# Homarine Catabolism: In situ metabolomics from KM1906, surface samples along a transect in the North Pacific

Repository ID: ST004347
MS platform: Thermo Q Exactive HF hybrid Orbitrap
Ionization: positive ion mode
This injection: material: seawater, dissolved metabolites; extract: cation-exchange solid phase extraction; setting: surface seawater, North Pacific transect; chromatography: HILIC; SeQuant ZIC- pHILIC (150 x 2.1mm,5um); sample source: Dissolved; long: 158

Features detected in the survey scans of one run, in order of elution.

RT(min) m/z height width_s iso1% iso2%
3.81 229.118 2.2e4 57 - -
3.81 106.065 2.1e4 20 - -
3.81 227.296 2.0e4 34 - -
3.81 108.045 2.0e4 34 - -
3.81 120.081 1.9e4 8 - -
3.81 183.102 1.9e4 49 - -
3.81 153.077 1.9e4 8 - -
3.81 198.113 1.5e4 26 - -
3.81 284.295 1.5e4 10 - -
3.83 411.109 4.2e4 20 - -
3.83 117.102 2.2e4 71 - -
3.83 111.044 2.0e4 45 - -
3.83 208.181 2.0e4 33 - -
3.83 113.046 1.9e4 10 - -
3.83 128.143 1.9e4 82 - -
3.83 165.139 1.8e4 20 - -
3.83 148.039 1.6e4 20 - -
3.83 230.085 1.6e4 19 - -
3.83 521.358 1.6e4 7 - -
3.83 105.070 1.6e4 21 - -
3.83 126.046 1.5e4 14 - -
3.83 213.093 1.5e4 7 - -
3.84 110.072 3.8e4 12 - -
3.84 170.154 1.9e4 21 - -
3.84 258.279 1.8e4 16 - -
3.86 84.045 2.4e4 47 - -
3.86 138.091 1.9e4 15 - -
3.86 187.050 1.6e4 28 - -
3.86 164.971 1.5e4 22 - -
3.86 167.082 1.5e4 38 - -
3.86 230.175 1.5e4 10 - -
3.88 315.301 3.8e4 97 - -
3.88 125.037 2.7e4 30 - -
3.88 192.123 2.0e4 54 - -
3.88 102.067 1.7e4 9 - -
3.88 663.454 1.6e4 15 - -
3.89 335.978 3.7e4 36 - -
3.89 552.871 2.1e4 36 - -
3.89 126.091 1.8e4 23 - -
3.89 119.061 1.7e4 30 - -
3.89 180.982 1.6e4 15 - -
3.89 109.065 1.5e4 7 - -
3.91 202.032 2.0e4 18 - -
3.91 225.134 1.9e4 125 - -
3.91 162.066 1.6e4 24 - -
3.91 318.300 1.5e4 16 - -
3.92 182.118 5.0e4 13 - -
3.92 478.865 2.7e4 141 - -
3.92 123.055 2.6e4 13 - -
3.92 314.147 2.3e4 34 - -
3.92 144.081 2.3e4 23 - -
3.92 218.211 2.1e4 174 - -
3.92 264.159 2.0e4 8 - -
3.92 126.075 1.8e4 49 - -
3.94 209.102 2.9e4 52 - -
3.94 142.004 2.0e4 27 - -
3.94 143.107 2.0e4 74 - -
3.94 273.253 1.8e4 82 - -
3.94 144.102 1.8e4 8 - -
3.94 202.144 1.5e4 20 - -
3.95 202.217 1.9e4 30 - -
3.95 71.050 1.9e4 6 - -
3.97 101.108 2.4e4 123 - -
3.98 184.108 2.0e4 11 - -
3.98 399.394 2.0e4 8 - -
3.98 275.277 1.8e4 46 - -
3.98 211.096 1.7e4 14 - -
3.98 228.123 1.7e4 14 - -
3.98 200.968 1.7e4 14 - -
3.98 179.064 1.7e4 20 - -
3.98 140.082 1.6e4 20 - -
3.98 151.087 1.5e4 12 - -
4.00 338.056 3.9e4 11 - -
4.00 162.055 2.7e4 29 - -
4.00 383.114 2.6e4 12 - -
4.00 428.276 1.9e4 133 - -
4.00 87.045 1.5e4 20 - -
4.03 226.128 1.5e4 13 - -
4.05 284.295 1.6e4 45 - -
4.06 208.934 1.9e4 44 - -
4.06 138.091 1.6e4 28 - -
4.08 105.045 4.1e4 44 - -
4.08 196.091 2.5e4 43 - -
4.08 199.049 1.7e4 40 - -
4.08 168.123 1.7e4 20 - -
4.08 258.279 1.6e4 21 - -
4.09 141.113 8.3e4 19 - -
4.09 140.034 6.2e4 33 - -
4.09 141.066 4.2e4 32 - -
4.09 218.073 2.4e4 44 - -
4.09 160.133 2.0e4 87 - -
4.09 126.055 1.7e4 33 - -
4.09 100.040 1.6e4 26 - -
4.09 213.094 1.5e4 24 - -
4.11 115.087 6.4e4 25 - -
4.11 170.045 4.9e4 19 - -
4.11 107.086 2.2e4 37 - -
4.11 227.201 2.0e4 109 - -
4.11 264.159 1.8e4 20 - -
4.11 151.112 1.7e4 38 - -
4.11 222.149 1.7e4 9 - -
4.12 139.075 1.7e4 23 - -
4.14 157.061 2.2e4 37 - -
4.14 150.085 1.8e4 37 - -
4.15 150.027 2.4e4 134 - -
4.15 416.373 1.6e4 11 - -
4.15 249.185 1.6e4 24 - -
4.15 306.181 1.5e4 14 - -
4.15 318.300 1.5e4 21 - -
4.19 180.982 1.5e4 10 - -
4.20 154.050 1.9e4 37 - -
4.22 200.968 1.8e4 15 - -
4.22 227.201 1.5e4 22 - -
4.23 172.039 1.7e4 35 - -
4.25 432.238 1.6e4 15 - -
4.25 185.117 1.6e4 7 - -
4.29 212.033 1.6e4 50 - -
4.29 198.149 1.6e4 40 - -
4.31 112.040 4.7e4 25 - -
4.31 149.117 2.2e4 16 - -
4.33 140.143 3.1e4 38 - -
4.33 251.223 1.9e4 49 - -
4.33 288.253 1.5e4 14 - -
4.34 143.054 3.1e4 23 - -
4.34 135.055 1.6e4 41 - -
4.36 136.051 1.9e4 35 - -
4.37 173.128 1.6e4 21 - -
4.39 334.310 1.8e4 91 - -
4.39 356.880 1.8e4 12 - -
4.39 213.113 1.5e4 25 - -
4.40 340.348 1.9e4 43 - -
4.42 322.910 1.6e4 20 - -
4.43 89.060 1.8e4 21 - -
4.43 183.102 1.5e4 20 - -
4.47 226.211 1.8e4 5 - -
4.48 180.982 1.6e4 18 - -
4.50 219.134 2.6e4 16 - -
4.53 405.135 3.0e4 34 - -
4.53 117.066 2.3e4 77 - -
4.53 399.891 2.0e4 40 - -
4.53 228.123 1.5e4 14 - -
4.53 153.066 1.5e4 37 - -
4.54 420.332 4.1e4 141 - -
4.54 226.053 3.8e4 122 - -
4.54 275.277 1.6e4 25 - -
4.54 456.883 1.5e4 16 - -
4.56 120.056 4.3e4 13 - -
4.56 107.061 4.2e4 15 - -
4.56 137.057 3.1e4 13 - -
4.56 97.051 3.0e4 29 - -
4.56 145.040 2.3e4 22 - -
4.56 273.975 2.2e4 17 - -
4.56 113.046 2.2e4 19 - -
4.56 191.053 2.0e4 43 - -
4.56 104.107 2.0e4 29 - -
4.56 241.003 1.6e4 7 - -
4.56 150.128 1.5e4 40 - -
4.56 316.188 1.5e4 22 - -
4.58 123.055 2.8e4 22 - -
4.58 227.292 2.0e4 30 - -
4.58 255.075 1.6e4 22 - -
4.58 213.093 1.5e4 14 - -
4.59 96.056 4.7e4 11 - -
4.59 493.327 2.2e4 116 - -
4.59 106.066 2.2e4 7 - -
4.59 139.112 1.8e4 35 - -
4.59 401.887 1.8e4 12 - -
4.59 158.096 1.8e4 77 - -
4.61 117.111 3.1e4 31 - -
4.61 84.056 2.9e4 31 - -
4.61 382.130 2.1e4 18 - -
4.61 186.185 2.1e4 37 - -
4.61 200.968 1.7e4 22 - -
4.61 359.205 1.6e4 19 - -
4.61 363.088 1.5e4 8 - -
4.62 136.112 1.9e4 15 - -
4.62 482.405 1.8e4 36 - -
4.64 140.071 5.5e4 36 - -
4.64 246.134 3.0e4 29 - -
4.64 278.903 2.9e4 41 - -
4.64 151.112 2.1e4 16 - -
4.64 71.050 2.0e4 6 - -
4.64 382.877 1.7e4 27 - -
4.64 134.096 1.7e4 24 - -
4.64 126.078 1.7e4 13 - -
4.64 186.008 1.7e4 17 - -
4.64 114.066 1.6e4 9 - -
4.64 128.144 1.6e4 11 - -
4.65 186.066 2.4e4 34 - -
4.65 130.109 2.1e4 18 - -
4.65 159.022 2.0e4 6 - -
4.65 187.050 1.8e4 23 - -
4.65 105.070 1.6e4 20 - -
4.65 184.133 1.6e4 6 - -
4.65 182.027 1.5e4 8 - -
4.67 164.054 2.7e4 44 - -
4.67 102.066 2.2e4 7 - -
4.67 187.999 2.1e4 15 - -
4.67 180.102 2.0e4 59 - -
4.67 142.004 1.9e4 12 - -
4.67 394.353 1.9e4 39 - -
4.67 121.101 1.7e4 15 - -
4.67 316.285 1.7e4 21 - -
4.67 164.107 1.6e4 14 - -
4.67 261.143 1.5e4 13 - -
4.68 97.042 6.2e4 25 - -
4.68 69.045 4.0e4 23 - -
4.68 171.102 2.2e4 50 - -
4.68 469.938 1.7e4 20 - -
4.68 278.203 1.5e4 9 - -
4.70 209.013 2.7e4 114 - -
4.70 185.154 2.3e4 18 - -
4.70 264.159 2.1e4 21 - -
4.70 75.094 2.0e4 166 - -
4.70 170.154 1.9e4 75 - -
4.70 432.238 1.6e4 7 - -
4.70 211.096 1.6e4 14 - -
4.70 127.112 1.5e4 28 - -
4.70 318.300 1.5e4 14 - -
4.71 124.076 1.6e4 6 - -
4.71 101.079 1.6e4 27 - -
4.71 88.096 1.5e4 10 - -
4.73 60.058 2.5e4 74 - -
4.73 356.280 2.4e4 26 - -
4.73 208.934 1.6e4 33 - -
4.74 275.175 1.8e4 33 - -
4.74 105.070 1.7e4 6 - -
4.74 220.169 1.6e4 7 - -
4.74 227.295 1.6e4 8 - -
4.74 209.153 1.6e4 8 - -
4.74 330.264 1.6e4 17 - -
4.76 384.358 3.5e4 70 - -
4.76 251.985 2.0e4 79 - -
4.76 73.040 2.0e4 33 - -
4.76 147.055 1.5e4 12 - -
4.78 228.123 2.1e4 31 - -
4.78 288.253 2.1e4 38 - -
4.78 148.039 1.8e4 46 - -
4.78 199.049 1.6e4 9 - -
4.79 185.092 2.4e4 34 - -
4.79 199.054 2.2e4 72 - -
4.79 170.081 1.7e4 17 - -
4.79 198.149 1.7e4 40 - -
4.79 262.238 1.6e4 18 - -
4.81 343.154 2.3e4 71 - -
4.81 358.234 2.0e4 90 - -
4.81 186.112 1.7e4 32 - -
4.81 240.170 1.6e4 8 - -
4.81 157.097 1.6e4 29 - -
4.82 155.118 2.0e4 36 - -
4.82 106.066 1.9e4 6 - -
4.82 278.211 1.8e4 6 - -
4.82 239.096 1.7e4 14 - -
4.82 194.997 1.7e4 19 - -
4.84 312.229 3.4e4 41 - -
4.84 208.181 2.0e4 40 - -
4.84 240.232 1.7e4 18 - -
4.84 570.843 1.7e4 23 - -
4.85 146.081 5.7e4 42 - -
4.85 319.055 4.8e4 42 - -
4.85 89.060 2.2e4 13 - -
4.85 179.064 2.2e4 42 - -
4.85 246.243 2.1e4 54 - -
4.85 382.130 2.1e4 33 - -
4.85 450.184 1.8e4 23 - -
4.85 230.175 1.8e4 40 - -
4.85 366.373 1.7e4 18 - -
4.85 112.112 1.5e4 17 - -
4.87 141.047 6.1e4 26 - -
4.87 357.098 2.8e4 54 - -
4.87 213.094 1.6e4 14 - -
4.87 113.060 1.6e4 33 - -
4.87 115.087 1.5e4 6 - -
4.88 126.066 2.2e4 54 - -
4.88 105.034 2.2e4 106 - -
4.88 234.133 1.8e4 61 - -
4.88 187.050 1.8e4 13 - -
4.88 154.122 1.5e4 24 - -
4.90 123.941 2.2e4 36 - -
4.90 378.905 1.9e4 24 - -
4.90 273.976 1.9e4 19 - -
4.90 355.934 1.8e4 31 - -
4.90 104.037 1.7e4 30 - -
4.90 225.134 1.7e4 9 - -
4.90 167.082 1.7e4 6 - -
4.90 154.050 1.7e4 24 - -
4.90 91.123 1.6e4 18 - -
4.90 198.113 1.6e4 29 - -
4.91 227.290 2.0e4 29 - -
4.91 456.883 2.0e4 30 - -
4.91 139.112 2.0e4 33 - -
4.91 230.045 1.7e4 36 - -
4.93 105.045 3.8e4 24 - -
4.93 262.144 2.7e4 59 - -
4.93 385.975 2.4e4 25 - -
4.93 262.172 1.6e4 12 - -
4.93 306.181 1.5e4 29 - -
4.94 136.062 5.7e4 29 - -
4.94 216.020 4.8e4 21 - -
4.94 300.998 3.7e4 30 - -
4.94 203.045 1.9e4 34 - -
4.94 302.305 1.8e4 46 - -
4.96 257.153 7.2e4 21 - -
4.96 154.119 4.5e4 20 - -
4.96 144.077 2.0e4 27 - -
4.96 255.075 2.0e4 28 - -
4.96 432.238 1.8e4 13 - -
4.96 214.984 1.7e4 6 - -
4.98 135.096 4.3e4 6 - -
4.98 427.108 2.6e4 26 - -
4.98 138.091 1.6e4 15 - -
4.99 192.944 5.3e4 34 - -
4.99 243.207 2.1e4 159 - -
4.99 100.040 1.8e4 52 - -
4.99 367.332 1.8e4 8 - -
4.99 212.165 1.5e4 12 - -
4.99 196.080 1.5e4 13 - -
4.99 188.948 1.5e4 12 - -
5.01 127.112 1.9e4 19 - -
5.02 131.043 4.2e4 23 - -
5.02 521.359 4.1e4 25 - -
5.02 355.368 2.8e4 66 - -
5.02 150.091 2.0e4 18 - -
5.02 215.164 1.7e4 18 - -
5.02 258.279 1.5e4 7 - -
5.04 277.922 4.1e4 33 - -
5.04 533.280 1.8e4 17 - -
5.04 82.066 1.7e4 21 - -
5.04 153.127 1.6e4 6 - -
5.07 148.993 3.6e4 41 - -
5.07 137.107 2.2e4 22 - -
5.07 362.900 2.0e4 30 - -
5.07 416.373 1.7e4 23 - -
5.07 163.108 1.6e4 18 - -
5.08 318.300 1.9e4 19 - -
5.08 128.143 1.6e4 12 - -
5.10 285.200 5.6e4 68 - -
5.10 178.986 3.8e4 332 - -
5.11 404.032 2.9e4 36 - -
5.11 182.105 2.4e4 18 - -
5.11 227.293 2.0e4 17 - -
5.11 154.086 1.7e4 9 - -
5.11 107.086 1.7e4 34 - -
5.13 366.373 1.7e4 11 - -
5.13 164.971 1.6e4 9 - -
5.13 168.123 1.6e4 6 - -
5.13 180.982 1.5e4 17 - -
5.16 273.254 1.7e4 12 - -
5.18 134.090 6.9e4 18 - -
5.18 275.277 1.7e4 19 - -
5.19 482.405 2.0e4 15 - -
5.21 96.056 2.9e4 19 - -
5.22 182.109 4.6e4 26 - -
5.22 114.066 4.5e4 27 - -
5.22 133.084 4.4e4 30 - -
5.22 251.223 2.0e4 35 - -
5.22 181.014 1.9e4 38 - -
5.22 136.112 1.7e4 20 - -
5.24 288.290 3.2e4 32 - -
5.24 249.185 1.7e4 15 - -
5.24 537.166 1.5e4 32 - -
5.25 193.095 1.9e4 20 - -
5.25 185.117 1.5e4 14 - -
5.25 111.081 1.5e4 8 - -
5.27 140.011 2.4e4 41 - -
5.27 134.118 2.3e4 16 - -
5.27 125.096 2.0e4 34 - -
5.27 428.275 1.9e4 17 - -
5.27 106.066 1.8e4 6 - -
5.27 126.128 1.6e4 8 - -
5.27 161.092 1.5e4 18 - -
5.28 289.248 2.8e4 18 - -
5.28 156.991 2.3e4 32 - -
5.28 192.123 1.6e4 33 - -
5.28 255.075 1.6e4 6 - -
5.30 98.090 6.3e4 4 - -
5.30 132.066 5.8e4 31 - -
5.30 399.891 1.9e4 18 - -
5.30 148.039 1.8e4 14 - -
5.31 208.127 5.5e4 173 - -
5.31 127.050 5.0e4 48 - -
5.31 180.096 4.4e4 28 - -
5.31 165.139 2.1e4 41 - -
5.31 186.087 2.1e4 25 - -
5.33 304.248 2.2e4 30 - -
5.33 339.088 2.0e4 5 - -
5.34 226.160 5.2e4 32 - -
5.34 139.018 2.5e4 18 - -
5.34 239.128 2.3e4 7 - -
5.34 110.060 1.6e4 7 - -
5.34 166.080 1.6e4 24 - -
5.36 332.186 2.7e4 55 - -
5.36 388.212 2.7e4 32 - -
5.36 104.107 2.0e4 41 - -
5.37 286.212 3.1e4 20 - -
5.39 60.058 2.5e4 5 - -
5.39 147.081 2.3e4 5 - -
5.39 126.066 2.2e4 8 - -
5.39 218.936 1.6e4 6 - -
5.40 225.134 2.4e4 20 - -
